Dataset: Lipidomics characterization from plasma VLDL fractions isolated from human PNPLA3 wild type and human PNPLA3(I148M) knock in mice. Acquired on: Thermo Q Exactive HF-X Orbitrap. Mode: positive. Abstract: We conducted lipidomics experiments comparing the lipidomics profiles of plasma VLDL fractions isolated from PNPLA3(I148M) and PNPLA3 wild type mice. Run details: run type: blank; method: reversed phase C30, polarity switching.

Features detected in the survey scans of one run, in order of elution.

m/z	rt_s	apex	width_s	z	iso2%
568.5484	634	1.9e5	88	-	-
257.1723	634	1.4e5	125	-	-
786.6847	634	1.4e5	27	-	-
240.1528	634	1.5e5	61	-	-
378.3577	634	1.4e5	119	-	-
751.6324	634	1.4e5	38	-	-
242.0347	635	3.6e5	4	-	-
241.2021	637	1.4e5	22	-	-
309.2032	639	1.5e5	13	-	-
466.4441	640	1.6e5	9	-	-
216.1455	640	1.5e5	8	-	-
228.1167	641	1.4e5	39	-	-
266.1473	641	1.3e5	11	-	-
257.1606	643	1.7e5	119	-	-
309.1305	643	1.6e5	56	-	-
415.3029	644	1.5e5	121	-	-
480.4599	644	1.4e5	97	-	-
296.0456	644	1.4e5	16	-	-
578.5153	644	1.3e5	20	-	-
207.0853	645	1.5e5	21	-	-
241.2022	645	1.4e5	4	-	-
327.2015	645	1.4e5	32	-	-
667.6068	645	1.4e5	12	-	-
706.5942	646	4.0e5	34	-	-
212.1586	646	1.5e5	252	-	-
289.1621	646	1.5e5	23	-	-
405.1255	646	1.5e5	121	-	-
740.5780	647	1.8e5	55	-	-
786.2030	647	1.5e5	4	-	-
730.6529	647	1.3e5	19	-	-
295.1877	648	2.0e5	219	-	-
323.1456	648	1.5e5	7	-	-
251.1253	648	1.4e5	7	-	-
309.1671	648	1.3e5	12	-	-
392.2878	649	1.4e5	23	-	-
495.4790	649	1.8e5	110	-	-
301.1619	649	1.7e5	219	-	-
365.1922	649	1.5e5	6	-	-
663.6404	650	3.7e5	49	-	-
287.1465	650	1.7e5	203	-	-
313.1618	650	1.5e5	66	-	-
496.3847	650	1.3e5	29	-	-
550.5199	651	1.5e5	44	-	-
213.1710	651	1.4e5	11	-	-
586.4379	652	1.6e5	14	-	-
269.1606	652	1.6e5	204	-	-
204.1342	652	1.5e5	25	-	-
318.3001	652	1.4e5	103	-	-
258.1561	652	1.4e5	47	-	-
204.1236	652	1.4e5	27	-	-
509.4942	653	1.4e5	7	-	-
226.0991	653	1.4e5	39	-	-
281.1723	654	1.7e5	47	-	-
771.6726	654	1.5e5	44	-	-
266.1474	656	1.5e5	70	-	-
786.2031	656	2.3e5	6	-	-
289.1620	656	1.6e5	26	-	-
664.6434	658	1.8e5	61	-	-
254.1608	658	1.6e5	159	-	-
291.2534	662	1.5e5	23	-	-
378.3579	662	1.5e5	28	-	-
832.2406	662	1.3e5	23	-	-
294.9388	665	1.4e5	15	-	-
681.5859	666	1.4e5	5	-	-
214.1801	666	1.3e5	23	-	-
924.2707	667	1.9e5	5	1	96
671.6089	668	1.9e5	27	-	-
726.6109	669	1.6e5	58	-	-
210.1601	673	1.9e5	247	-	-
254.1382	673	1.4e5	45	-	-
231.1349	673	1.3e5	35	-	-
353.1546	674	1.9e5	183	-	-
232.1544	674	1.8e5	348	-	-
693.5907	674	1.6e5	26	-	-
319.1725	674	1.6e5	60	-	-
786.6845	674	1.4e5	45	-	-
209.1648	674	1.3e5	6	-	-
333.1881	675	1.6e5	143	-	-
337.2344	675	1.4e5	38	-	-
496.3849	676	1.4e5	25	-	-
395.3552	678	2.6e5	9	-	-
313.1981	679	1.7e5	118	-	-
740.7001	680	1.4e5	70	-	-
223.0699	680	1.4e5	31	-	-
549.4128	681	3.6e5	7	1	-
725.6881	681	1.7e5	57	-	-
252.1445	681	1.8e5	350	-	-
297.1670	681	1.5e5	69	-	-
207.0853	681	1.5e5	70	-	-
234.1339	681	1.4e5	71	-	-
224.1499	681	1.4e5	64	-	-
356.2854	681	1.3e5	5	-	-
405.1254	682	1.7e5	57	-	-
225.1960	682	1.5e5	25	-	-
231.1350	682	1.3e5	8	-	-
327.1775	683	1.6e5	234	-	-
241.0695	683	1.3e5	16	-	-
204.1173	684	1.5e5	16	-	-
578.5153	684	1.4e5	4	-	-
208.1332	684	1.4e5	26	-	-
345.1883	685	2.0e5	88	-	-
761.6714	686	2.0e5	82	-	-
237.1119	686	1.6e5	50	-	-
667.6085	686	1.5e5	9	-	-
786.2027	688	2.0e5	4	-	-
540.5360	688	3.1e5	30	1	-
279.1063	688	1.7e5	118	-	-
832.2408	690	1.5e5	44	1	-
231.1591	693	1.4e5	32	-	-
294.9387	694	1.5e5	28	-	-
495.4789	695	1.6e5	68	-	-
260.1353	695	1.3e5	38	-	-
257.1606	696	1.4e5	26	-	-
407.3348	696	1.3e5	29	-	-
596.5801	696	1.3e5	16	-	-
241.2022	696	1.3e5	50	-	-
476.3067	697	1.5e5	7	-	-
309.1304	698	1.6e5	64	-	-
237.1342	701	1.9e5	187	-	-
740.5782	701	1.6e5	18	-	-
283.2127	701	1.5e5	22	-	-
461.4464	701	1.4e5	11	-	-
226.1298	702	1.3e5	19	-	-
242.0347	703	2.3e5	10	-	-
244.1655	703	1.6e5	257	-	-
255.1449	703	1.5e5	18	-	-
248.1240	703	1.8e5	64	-	-
277.0692	703	1.5e5	9	-	-
308.2431	703	1.4e5	85	-	-
289.1621	703	1.4e5	26	-	-
647.6274	704	3.2e5	65	-	-
227.1866	704	1.7e5	150	-	-
551.2407	704	1.5e5	43	-	-
726.6111	704	1.4e5	18	-	-
561.5177	705	1.6e5	73	-	-
280.0966	705	1.6e5	11	-	-
562.5753	705	1.6e5	92	-	-
717.5556	705	1.4e5	13	-	-
408.3321	705	1.4e5	33	-	-
786.2031	706	2.2e5	7	-	-
369.2975	706	1.8e5	233	-	-
248.1352	707	1.5e5	28	-	-
204.1173	707	1.3e5	25	-	-
255.0852	709	2.1e5	119	-	-
281.1220	709	2.0e5	209	-	-
454.2931	710	1.6e5	8	-	-
251.1253	710	1.3e5	45	-	-
275.1232	710	1.9e5	107	-	-
452.3581	710	1.3e5	25	-	-
267.1569	711	1.8e5	24	-	-
751.6324	713	1.4e5	66	-	-
559.5564	713	1.3e5	20	-	-
761.6709	714	1.6e5	8	-	-
820.5996	714	1.5e5	12	-	-
356.2851	714	1.4e5	16	-	-
268.1019	714	1.4e5	12	-	-
255.0750	714	1.4e5	13	-	-
660.6085	714	1.3e5	12	-	-
407.3350	714	1.3e5	13	-	-
241.2021	715	1.5e5	32	-	-
392.2877	715	1.4e5	9	-	-
202.1380	716	2.1e5	262	-	-
786.6849	717	1.5e5	15	-	-
568.4948	717	1.4e5	10	-	-
231.1591	717	1.4e5	4	-	-
786.2027	718	2.5e5	3	-	-
294.9387	718	1.4e5	13	-	-
268.1396	718	1.9e5	337	-	-
378.3577	718	1.6e5	47	-	-
293.1729	718	1.6e5	223	-	-
337.2345	718	1.3e5	19	-	-
648.6303	719	2.0e5	66	-	-
408.3318	719	1.5e5	10	-	-
519.4891	719	1.4e5	32	-	-
241.1294	721	1.8e5	103	-	-
356.9091	721	1.7e5	80	-	-
512.4857	721	1.5e5	9	-	-
208.1331	721	1.5e5	14	-	-
224.1499	721	1.4e5	14	-	-
814.7145	722	3.9e5	20	-	-
746.6762	722	3.7e5	73	-	-
772.6936	722	3.5e5	22	-	-
640.5866	722	2.0e5	33	-	-
291.2534	722	1.6e5	44	-	-
257.1722	722	1.5e5	86	-	-
226.0120	723	1.4e5	76	-	-
800.7250	724	3.3e5	25	1	-
758.6771	724	2.7e5	26	-	-
319.1725	724	1.9e5	42	-	-
617.6342	724	1.7e5	56	-	-
542.4265	724	1.7e5	183	-	-
798.7199	725	4.5e5	22	-	-
815.7145	725	3.2e5	18	-	-
526.5017	725	2.0e5	20	-	-
270.2426	725	1.9e5	28	-	-
203.1390	725	1.6e5	257	-	-
313.1430	725	1.6e5	7	-	-
466.4440	725	1.6e5	75	-	-
249.1705	725	1.6e5	32	-	-
638.6277	725	1.6e5	31	-	-
327.2014	725	1.5e5	26	-	-
222.1347	725	1.4e5	9	-	-
762.2187	725	1.3e5	20	-	-
755.6772	725	4.1e5	24	1	-
700.6362	725	3.1e5	22	-	-
1392.2236	725	2.6e5	13	1	-
302.2334	725	2.0e5	68	-	-
689.5240	725	1.9e5	10	-	-
550.5193	725	1.5e5	19	-	-
237.1120	725	1.5e5	47	-	-
535.4814	725	1.4e5	26	-	-
701.5831	725	1.4e5	11	-	-
297.1670	725	1.3e5	8	-	-
717.6684	725	1.3e5	14	-	-
508.5817	727	3.3e5	6	-	-
1372.2532	727	1.9e5	11	-	-
230.1751	727	1.6e5	284	-	-
787.7095	727	2.6e5	16	-	-
385.3293	727	2.3e5	18	-	-
664.6435	727	1.7e5	32	-	-
213.1482	727	1.6e5	19	-	-
771.6936	728	3.5e5	25	-	-
710.7141	728	2.6e5	15	-	-
786.2020	728	2.5e5	5	-	-
716.6668	728	1.9e5	14	-	-
228.1230	728	1.6e5	9	-	-
522.4889	728	1.4e5	21	-	-
753.7192	729	4.2e5	19	1	-
723.7082	729	2.3e5	27	-	-
257.1605	729	1.7e5	64	-	-
210.1793	729	1.5e5	17	-	-
750.7220	730	2.5e5	15	-	-
681.5812	730	2.0e5	21	-	-
757.6904	730	1.5e5	12	-	-
554.5329	730	1.5e5	6	-	-
496.3845	730	1.4e5	10	-	-
239.0800	730	1.4e5	15	-	-
422.3837	730	1.3e5	7	-	-
709.6913	731	4.8e5	22	-	-
759.6764	731	2.2e5	39	-	-
661.6603	731	2.0e5	14	-	-
791.5925	731	1.3e5	8	-	-
749.7246	732	2.2e5	19	-	-
839.7931	732	1.7e5	21	-	-
216.1594	732	1.3e5	23	-	-
224.8187	733	2.3e5	31	-	-
537.5030	734	2.3e5	261	-	-
762.2199	734	1.5e5	8	-	-
240.1528	734	1.3e5	26	-	-
724.7049	735	3.0e5	24	-	-
820.5990	735	1.5e5	7	-	-
453.3979	735	1.7e5	85	-	-
308.2431	735	1.7e5	16	-	-
663.6400	737	4.5e5	25	-	-
706.5936	737	3.5e5	30	-	-
295.1877	737	2.2e5	134	-	-
305.0290	737	1.9e5	8	-	-
719.6497	737	1.9e5	44	-	-
228.1168	737	1.8e5	8	-	-
221.1759	737	1.5e5	7	-	-
556.5303	737	2.1e5	38	-	-
998.2896	737	1.9e5	6	1	-
256.1906	737	1.5e5	36	-	-
315.1224	737	1.5e5	22	-	-
313.1618	737	1.5e5	45	-	-
313.9960	737	1.4e5	21	-	-
331.0021	737	1.4e5	13	-	-
245.1357	737	1.3e5	11	-	-
999.8706	738	2.1e5	14	1	-
294.2275	738	1.8e5	103	-	-
222.1349	738	1.6e5	6	-	-
248.1241	738	1.6e5	7	-	-
225.1960	738	1.3e5	21	-	-
461.4466	740	1.7e5	38	-	-
224.8208	740	1.5e5	12	-	-
832.2410	741	2.0e5	33	-	-
311.2559	741	1.8e5	44	-	-
542.4265	741	1.5e5	12	-	-
231.1201	741	1.4e5	9	-	-
405.1251	741	1.4e5	9	-	-
366.1392	742	1.8e5	53	-	-
208.1332	742	1.7e5	12	-	-
226.1297	742	1.6e5	22	-	-
204.1594	742	1.5e5	38	-	-
265.2021	742	1.5e5	19	-	-
378.3578	742	1.4e5	15	-	-
204.1236	742	1.4e5	9	-	-
747.5656	743	1.8e5	51	-	-
307.0314	743	1.7e5	6	-	-
526.5017	743	1.5e5	38	-	-
309.2032	743	1.4e5	8	-	-
244.1655	744	2.2e5	50	-	-
268.1396	744	1.7e5	36	-	-
319.1725	744	1.4e5	5	-	-
519.4893	744	1.4e5	10	-	-
204.1341	744	1.4e5	19	-	-
230.1750	745	1.6e5	29	-	-
224.8172	745	1.6e5	19	-	-
384.3471	745	1.6e5	30	-	-
242.0346	745	3.3e5	6	-	-
393.3382	745	3.0e5	11	-	-
226.0120	745	1.8e5	40	-	-
365.1922	745	1.6e5	26	-	-
266.1964	745	1.5e5	14	-	-
269.1606	745	1.5e5	24	-	-
243.0193	745	1.3e5	16	-	-
237.1340	746	1.8e5	136	-	-
265.1656	746	1.8e5	44	-	-
280.1758	747	1.6e5	12	-	-
224.1499	747	1.5e5	22	-	-
258.1560	747	1.4e5	7	-	-
221.0743	748	1.8e5	7	-	-
480.4596	749	2.0e5	62	-	-
255.0749	749	1.6e5	18	-	-
405.1253	749	1.4e5	21	-	-
762.2190	750	1.7e5	12	-	-
244.1404	750	1.4e5	17	-	-
317.1568	751	2.0e5	296	-	-
455.3772	751	1.6e5	43	-	-
248.1351	751	1.5e5	16	-	-
255.1449	751	1.5e5	5	-	-
257.1722	751	1.5e5	21	-	-
338.2173	751	1.4e5	11	-	-
761.6709	752	2.1e5	24	-	-
290.2336	752	1.7e5	47	-	-
313.1167	753	1.3e5	9	-	-
309.2276	753	1.8e5	225	-	-
408.3319	753	1.6e5	21	-	-
237.1119	753	1.4e5	18	-	-
221.1759	753	1.3e5	4	-	-
461.4467	754	1.3e5	7	-	-
425.3662	755	1.6e5	40	-	-
759.6734	756	1.9e5	17	-	-
213.1709	756	1.5e5	11	-	-
633.5749	756	1.4e5	12	-	-
229.1045	757	1.5e5	12	-	-
254.1609	758	1.6e5	26	-	-
248.1240	758	1.5e5	20	-	-
233.1535	758	1.5e5	10	-	-
289.1620	759	1.6e5	21	-	-
567.4919	760	3.0e5	133	-	-
252.9093	760	1.5e5	15	-	-
519.4891	761	1.5e5	15	-	-
634.6337	761	1.3e5	9	-	-
299.1824	762	5.1e5	590	-	-
241.2021	762	1.8e5	41	-	-
311.1825	762	1.7e5	36	-	-
244.1404	762	1.7e5	14	-	-
339.1773	762	1.6e5	47	-	-
340.3321	762	1.6e5	10	-	-
327.2015	762	1.5e5	11	-	-
495.4787	762	1.4e5	19	-	-
786.6841	763	1.7e5	23	-	-
578.5151	763	1.7e5	33	-	-
315.1222	763	1.6e5	33	-	-
207.0853	763	1.5e5	19	-	-
277.0691	763	1.5e5	7	-	-
453.3978	763	1.5e5	30	-	-
430.3641	764	1.4e5	12	-	-
661.6613	765	1.6e5	26	-	-
652.5703	766	2.2e5	19	-	-
751.6319	766	1.8e5	23	-	-
689.5240	766	1.5e5	12	-	-
279.1580	766	1.4e5	12	-	-
291.2534	766	1.4e5	33	-	-
208.1331	766	1.3e5	16	-	-
251.1253	768	1.6e5	13	-	-
740.7002	768	1.4e5	26	-	-
266.1727	769	1.6e5	39	-	-
834.6147	769	1.4e5	21	-	-
432.2804	770	1.5e5	17	-	-
651.5661	771	4.9e5	22	-	-
275.2773	771	1.9e5	22	-	-
559.5562	771	1.6e5	34	-	-
240.1528	771	1.6e5	15	-	-
294.9387	771	1.6e5	36	-	-
504.4971	771	1.5e5	14	-	-
519.5246	771	1.5e5	23	-	-
293.2696	771	1.4e5	26	-	-
231.1591	771	1.4e5	14	-	-
356.2851	771	1.4e5	11	-	-
420.3318	772	1.8e5	45	-	-
280.1758	772	1.8e5	76	-	-
210.1601	772	1.6e5	23	-	-
309.1304	772	1.4e5	33	-	-
466.4046	773	2.6e5	35	-	-
364.3055	773	1.4e5	7	-	-
786.2022	774	2.1e5	7	-	-
466.4439	774	1.7e5	47	-	-
345.1881	774	1.6e5	26	-	-
337.2344	774	1.5e5	39	-	-
233.1534	774	1.5e5	10	-	-
221.1757	774	1.4e5	8	-	-
833.5696	775	3.9e5	19	-	-
819.5531	775	3.0e5	24	1	-
765.5374	775	2.8e5	19	-	-
268.1759	775	1.9e5	390	-	-
839.5972	775	1.7e5	6	-	-
589.5486	775	1.5e5	25	-	-
725.6870	775	1.5e5	10	-	-
